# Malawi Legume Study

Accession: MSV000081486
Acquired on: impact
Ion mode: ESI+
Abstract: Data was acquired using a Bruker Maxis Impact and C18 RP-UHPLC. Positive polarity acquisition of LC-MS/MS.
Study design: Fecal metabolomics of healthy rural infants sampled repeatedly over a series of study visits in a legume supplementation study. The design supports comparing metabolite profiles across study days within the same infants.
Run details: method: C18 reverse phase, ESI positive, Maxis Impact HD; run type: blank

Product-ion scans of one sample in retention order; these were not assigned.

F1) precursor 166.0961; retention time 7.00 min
(81.045 77),(82.047 37),(84.959 174),(108.083 41),(120.980 31),(121.109 83),(123.091 37),(124.088 661),(125.062 41),(125.089 110),(125.987 35),(149.093 35),(160.992 56),(162.005 44),(166.096 999)

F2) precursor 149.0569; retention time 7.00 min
(104.042 34),(105.034 120),(106.035 40),(106.048 53),(149.059 999)

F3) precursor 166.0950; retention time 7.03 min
(83.061 30),(85.022 29),(124.087 592),(125.019 44),(125.091 25),(125.994 30),(147.091 29),(148.083 50),(166.096 999)

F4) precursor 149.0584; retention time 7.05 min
(80.949 75),(82.067 55),(105.034 121),(108.083 53),(123.088 53),(149.060 999)

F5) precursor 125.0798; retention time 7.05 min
(83.060 244),(84.054 174),(102.969 50),(125.083 999)

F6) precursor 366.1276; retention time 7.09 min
(99.080 961),(107.044 961),(116.944 923),(151.096 769),(198.046 730),(223.096 923),(243.101 769),(265.275 769),(273.145 999),(324.140 846),(364.041 692)

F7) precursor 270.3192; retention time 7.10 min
(85.103 77),(95.088 45),(97.064 64),(121.094 50),(123.117 48),(128.004 41),(197.074 43),(211.091 57),(228.230 48),(230.139 209),(231.119 39),(234.077 48),(253.100 48),(270.317 999)

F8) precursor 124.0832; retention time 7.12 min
(84.058 733),(98.917 999),(99.089 422),(109.067 511)

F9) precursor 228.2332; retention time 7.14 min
(83.088 56),(88.072 59),(90.974 183),(140.003 77),(140.145 77),(145.064 97),(165.061 65),(181.043 56),(187.984 77),(228.235 999)

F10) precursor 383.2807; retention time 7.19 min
(88.046 469),(123.120 775),(125.096 449),(128.951 408),(129.055 347),(143.012 367),(168.040 428),(169.086 530),(189.025 367),(295.160 326),(321.143 530),(363.325 326),(378.884 449),(381.179 999),(381.225 571),(381.318 734)

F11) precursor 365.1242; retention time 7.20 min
(90.973 753),(107.964 311),(158.963 295),(174.993 344),(184.071 278),(185.080 409),(189.005 295),(190.013 426),(191.017 393),(212.148 426),(302.870 491),(347.168 262),(348.322 328),(363.176 999),(363.395 278)

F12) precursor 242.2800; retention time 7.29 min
(82.948 999),(123.119 674),(155.072 974),(159.077 824),(182.090 699),(187.125 749)

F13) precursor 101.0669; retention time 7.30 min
(100.031 82),(100.113 99),(101.070 999)

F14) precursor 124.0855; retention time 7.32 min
(83.062 12),(84.051 9),(107.071 21),(117.957 8),(124.087 999)

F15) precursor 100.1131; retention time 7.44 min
(83.084 154),(97.011 512),(100.111 999)

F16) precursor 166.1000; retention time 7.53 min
(83.062 51),(107.057 38),(124.087 899),(124.117 66),(125.049 47),(125.072 126),(126.078 41),(126.118 56),(143.994 43),(148.084 128),(148.118 51),(166.098 999)

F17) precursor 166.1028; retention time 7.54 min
(124.041 49),(124.088 999),(125.082 98),(148.087 129),(149.024 41),(150.064 75)

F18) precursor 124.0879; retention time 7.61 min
(83.061 25),(84.041 8),(84.069 9),(90.023 13),(124.087 999)

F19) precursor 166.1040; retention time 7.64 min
(97.085 73),(109.067 63),(123.102 66),(124.087 999),(125.067 48),(125.091 71),(148.069 53),(148.092 85),(150.068 41)

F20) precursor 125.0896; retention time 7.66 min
(81.057 295),(83.060 999),(84.078 359),(107.085 269)

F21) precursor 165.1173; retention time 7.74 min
(99.996 42),(123.078 51),(124.068 155),(124.087 999),(125.084 141)

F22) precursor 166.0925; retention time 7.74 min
(83.061 94),(107.075 58),(124.087 999),(125.071 120),(125.093 52),(148.089 140)

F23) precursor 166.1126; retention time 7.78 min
(80.944 53),(124.088 999),(125.019 40),(125.082 79),(126.097 84),(150.066 153),(160.978 42)

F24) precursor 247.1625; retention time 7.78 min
(82.947 69),(107.065 78),(118.974 87),(124.036 72),(124.088 999),(125.088 138),(137.130 51),(148.086 57),(184.989 63),(188.091 81),(189.113 78),(202.112 57),(219.158 72),(230.100 90)

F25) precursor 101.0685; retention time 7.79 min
(83.086 113),(101.071 999)

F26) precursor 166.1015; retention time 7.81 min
(81.043 35),(84.045 124),(84.961 31),(107.060 47),(123.086 36),(124.087 754),(125.072 43),(125.088 100),(148.090 72),(166.098 999)

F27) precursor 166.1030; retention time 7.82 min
(107.060 44),(124.044 48),(124.087 999),(125.082 164),(139.101 42),(148.089 135),(150.069 63)

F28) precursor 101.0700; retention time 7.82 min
(83.084 149),(89.003 67),(101.071 999)

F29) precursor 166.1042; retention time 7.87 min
(124.045 41),(124.087 999),(125.069 120),(148.088 95),(149.092 50)

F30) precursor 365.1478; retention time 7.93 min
(90.979 999),(123.117 309),(156.116 321),(158.929 238),(158.960 285),(164.930 369),(177.011 321),(184.888 202),(210.096 285),(225.077 214),(225.928 226),(250.145 202),(270.166 274),(290.105 381),(347.277 250),(363.306 309)

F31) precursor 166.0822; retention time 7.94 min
(124.087 999),(125.089 90),(148.088 51)

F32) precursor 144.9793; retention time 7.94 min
(85.040 128),(104.045 180),(112.946 52),(116.973 53),(121.967 999),(144.983 187)

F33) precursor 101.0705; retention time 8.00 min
(83.085 116),(98.007 63),(101.073 999)

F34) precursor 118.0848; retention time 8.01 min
(100.114 44),(112.956 35),(118.087 999)

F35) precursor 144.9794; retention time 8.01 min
(85.039 77),(104.045 180),(118.960 50),(121.967 999),(122.963 46),(131.958 66)

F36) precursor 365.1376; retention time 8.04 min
(90.976 32),(97.064 32),(148.010 30),(158.964 47),(168.020 30),(169.089 37),(183.214 47),(217.117 31),(219.064 32),(221.110 25),(235.135 41),(297.126 27),(325.985 39),(328.232 26),(342.686 39),(350.778 40),(363.188 34),(365.137 999)

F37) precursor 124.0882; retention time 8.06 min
(83.060 15),(83.084 6),(102.956 6),(107.063 13),(124.088 999)

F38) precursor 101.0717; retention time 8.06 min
(83.086 124),(101.071 999)

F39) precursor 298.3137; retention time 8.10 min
(81.070 49),(85.104 59),(89.060 56),(90.975 59),(104.009 66),(142.113 49),(161.029 66),(162.909 118),(184.890 108),(223.092 66),(239.241 61),(252.886 74),(258.142 59),(263.054 52),(281.155 56),(282.267 66),(283.190 64),(298.312 999)

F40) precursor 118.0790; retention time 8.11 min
(93.959 999)

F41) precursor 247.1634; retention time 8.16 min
(83.012 50),(107.946 63),(122.982 63),(124.088 999),(125.078 143),(148.083 100),(163.904 63),(166.120 45),(182.896 55),(192.116 90),(193.121 45),(206.142 48),(207.145 66)

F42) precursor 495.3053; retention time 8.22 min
(87.048 77),(122.062 77),(130.079 80),(139.109 73),(150.989 96),(184.882 77),(184.898 121),(195.978 86),(226.954 128),(244.850 77),(250.071 80),(252.002 73),(254.908 77),(284.796 77),(295.065 102),(375.061 86),(493.256 96),(495.302 999)

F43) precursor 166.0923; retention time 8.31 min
(124.087 999),(125.088 190),(126.074 45),(148.087 61)

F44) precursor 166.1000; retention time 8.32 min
(82.026 37),(124.089 643),(125.076 72),(148.089 42),(150.066 32),(166.100 999)

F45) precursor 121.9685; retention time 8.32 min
(121.030 500),(121.087 458),(121.967 999),(122.065 437),(122.100 666)

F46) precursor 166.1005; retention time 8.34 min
(124.051 35),(124.088 608),(125.082 73),(148.090 43),(166.100 999)

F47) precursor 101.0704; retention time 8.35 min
(99.005 24),(101.072 999)

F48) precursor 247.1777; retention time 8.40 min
(83.062 65),(107.964 94),(124.088 999),(125.075 43),(165.114 145),(189.125 60),(190.098 55),(191.155 68),(213.115 74),(237.893 43)

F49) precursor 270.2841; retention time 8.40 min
(121.067 51),(123.120 51),(124.070 30),(146.827 49),(148.082 37),(150.068 60),(160.968 58),(184.895 49),(189.118 30),(213.115 67),(228.236 49),(230.148 157),(231.124 52),(232.742 32),(254.125 51),(270.283 999)

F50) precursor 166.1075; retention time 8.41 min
(81.043 74),(87.034 49),(107.061 92),(124.058 53),(124.087 999),(125.090 196),(148.088 56)

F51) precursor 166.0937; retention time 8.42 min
(83.060 58),(124.088 999),(125.077 136)

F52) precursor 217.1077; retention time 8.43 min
(80.950 65),(90.976 98),(134.076 65),(139.091 76),(148.935 46),(173.112 76),(175.103 65),(176.112 65),(200.103 52),(202.119 65),(217.107 999)

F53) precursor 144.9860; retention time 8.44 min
(104.047 165),(121.967 999),(131.962 86),(144.984 271)

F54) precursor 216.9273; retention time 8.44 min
(80.947 999),(82.943 591),(90.979 469),(116.046 367),(175.095 428),(176.029 408),(176.109 611),(200.083 489)

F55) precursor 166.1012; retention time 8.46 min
(84.044 39),(124.088 905),(125.086 64),(148.084 75),(149.070 49),(166.100 999)

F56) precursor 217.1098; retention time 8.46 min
(80.948 438),(90.977 325),(132.051 86),(133.926 73),(175.100 53),(190.110 56),(199.090 103),(204.188 133),(217.108 999)

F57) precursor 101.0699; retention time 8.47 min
(83.088 115),(101.072 999)

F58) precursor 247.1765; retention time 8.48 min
(124.088 999),(125.089 68),(148.086 61),(162.902 45),(164.937 42),(206.145 103),(235.911 43)

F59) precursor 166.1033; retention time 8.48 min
(81.042 74),(124.088 999),(125.072 136),(125.089 166),(148.088 75),(166.099 986)

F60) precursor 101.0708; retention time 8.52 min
(83.086 95),(101.071 999)

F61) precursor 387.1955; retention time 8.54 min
(123.039 61),(148.007 70),(154.083 55),(173.099 64),(184.887 58),(197.078 52),(242.794 91),(252.870 109),(252.972 70),(269.056 55),(320.865 109),(337.901 64),(340.323 55),(353.230 100),(385.223 76),(385.262 191),(385.292 137),(387.201 999)

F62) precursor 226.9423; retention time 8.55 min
(90.977 999),(91.979 125),(98.057 54),(158.966 143),(160.062 44),(171.080 49),(179.976 41),(212.106 51)

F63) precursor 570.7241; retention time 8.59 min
(77.058 50),(81.032 60),(117.096 67),(118.093 85),(157.124 49),(175.134 76),(184.890 43),(244.165 55),(247.825 52),(303.026 39),(303.864 45),(313.209 55),(326.869 39),(337.111 55),(346.792 46),(371.247 73),(495.336 47),(570.721 999)

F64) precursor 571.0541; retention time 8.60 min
(80.945 34),(81.014 33),(81.030 140),(117.091 96),(118.094 39),(175.131 43),(186.128 217),(211.101 31),(215.169 39),(216.156 34),(233.174 51),(244.165 41),(331.221 31),(336.922 51),(389.901 62),(457.802 50),(569.435 33),(571.054 999)

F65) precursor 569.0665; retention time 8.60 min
(81.033 833),(99.020 547),(117.090 999),(135.103 535),(157.100 820),(184.891 619),(208.248 452),(215.145 999),(233.014 428),(244.180 642),(255.159 595),(267.182 797),(273.191 833),(298.967 440),(302.213 559),(546.222 440),(566.562 535),(567.367 440)

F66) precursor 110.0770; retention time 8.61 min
(88.004 445),(96.985 183),(97.010 994),(106.014 999)

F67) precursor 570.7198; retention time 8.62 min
(117.095 142),(140.065 61),(169.038 45),(184.890 87),(186.127 126),(216.151 50),(247.829 80),(267.181 60),(291.215 68),(302.215 53),(331.225 47),(344.742 45),(358.923 44),(371.235 40),(487.338 44),(563.399 47),(568.370 47),(570.719 999)

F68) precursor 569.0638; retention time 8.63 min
(81.030 999),(117.092 714),(175.131 519),(184.892 281),(186.126 242),(215.143 307),(226.947 290),(233.176 281),(263.222 160),(273.191 229),(291.216 186),(351.221 182),(362.927 190),(365.134 151),(429.271 203),(532.843 195),(554.367 173),(554.429 203)

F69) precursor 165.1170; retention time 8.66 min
(83.059 63),(84.045 54),(124.087 999),(148.089 222),(149.088 95),(165.113 620)

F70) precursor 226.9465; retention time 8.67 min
(80.950 60),(90.976 999),(97.039 55),(114.033 63),(114.953 47),(117.941 47),(117.980 50),(119.978 63),(158.966 452),(161.968 47),(184.027 74),(184.983 47),(225.134 47)

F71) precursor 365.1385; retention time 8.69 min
(90.976 133),(150.101 28),(158.964 173),(170.025 32),(184.867 21),(184.890 34),(222.861 24),(225.078 21),(225.162 32),(226.954 122),(229.011 32),(243.096 31),(272.166 27),(295.024 32),(297.124 51),(309.126 35),(347.187 38),(365.135 999)

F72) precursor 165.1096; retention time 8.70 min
(93.057 40),(108.064 46),(121.076 51),(124.065 63),(124.087 999),(125.047 49),(126.076 56),(148.088 218),(165.112 337)

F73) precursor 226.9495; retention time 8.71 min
(80.948 79),(90.977 999),(102.063 56),(119.970 48),(143.957 53),(158.964 473),(161.968 137),(184.029 56),(184.884 64),(184.964 43),(186.973 51),(187.117 99),(191.033 89),(202.112 43)

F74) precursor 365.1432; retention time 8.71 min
(82.945 553),(90.978 967),(158.962 489),(163.005 351),(184.857 276),(184.888 999),(202.901 329),(226.949 988),(228.952 255),(252.881 670),(253.924 255),(265.104 276),(293.170 255),(304.335 351),(306.107 255),(320.857 361),(321.195 244),(363.199 404)
